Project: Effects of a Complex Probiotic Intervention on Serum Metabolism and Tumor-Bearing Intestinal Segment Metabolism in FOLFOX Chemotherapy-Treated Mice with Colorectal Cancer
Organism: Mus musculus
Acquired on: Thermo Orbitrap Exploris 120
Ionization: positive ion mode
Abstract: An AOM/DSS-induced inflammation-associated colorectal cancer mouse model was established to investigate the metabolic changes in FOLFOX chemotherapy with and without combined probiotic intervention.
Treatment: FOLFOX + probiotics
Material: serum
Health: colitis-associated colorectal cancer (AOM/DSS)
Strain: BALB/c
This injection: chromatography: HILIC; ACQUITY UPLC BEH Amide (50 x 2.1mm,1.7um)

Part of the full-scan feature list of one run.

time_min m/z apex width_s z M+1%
1.76 636.495 1.1e6 3 - -
1.76 142.086 4.2e5 5 - -
1.77 703.448 3.1e6 7 - -
1.77 76.730 2.6e6 3 - -
1.77 621.494 2.1e6 7 1 18
1.77 674.530 1.6e6 8 - -
1.77 727.514 1.2e6 7 1 34
1.77 634.482 1.1e6 7 - -
1.77 550.327 9.4e5 7 - -
1.77 391.777 7.6e5 5 - -
1.77 151.032 6.9e5 3 - -
1.77 86.096 6.5e5 7 - -
1.77 410.290 6.1e5 5 - -
1.77 76.841 5.0e5 5 - -
1.78 111.055 1.9e6 6 - -
1.78 711.543 1.4e6 6 1 52
1.78 632.947 1.3e6 3 2 54
1.78 438.321 9.8e5 7 - -
1.79 75.061 3.1e6 6 - -
1.79 140.002 1.9e6 5 - -
1.79 697.524 1.2e6 5 - -
1.79 75.172 1.2e6 4 - -
1.79 83.060 6.7e5 7 - -
1.79 524.683 6.7e5 3 - -
1.79 121.301 6.5e5 3 - -
1.79 492.345 5.2e5 5 - -
1.79 121.412 4.0e5 3 - -
1.79 169.076 2.5e5 4 - -
1.80 342.264 2.8e6 5 1 22
1.80 1070.721 2.7e6 4 - -
1.80 1131.825 1.7e6 3 1 46
1.80 283.172 1.0e6 5 - -
1.80 1129.809 9.4e5 4 1 78
1.80 713.497 8.0e5 3 - -
1.80 116.527 7.6e5 4 - -
1.80 116.303 5.5e5 3 - -
1.80 122.081 4.5e5 5 - -
1.81 494.361 3.1e6 7 1 33
1.81 1003.709 2.2e6 5 1 49
1.81 661.528 1.9e6 6 1 53
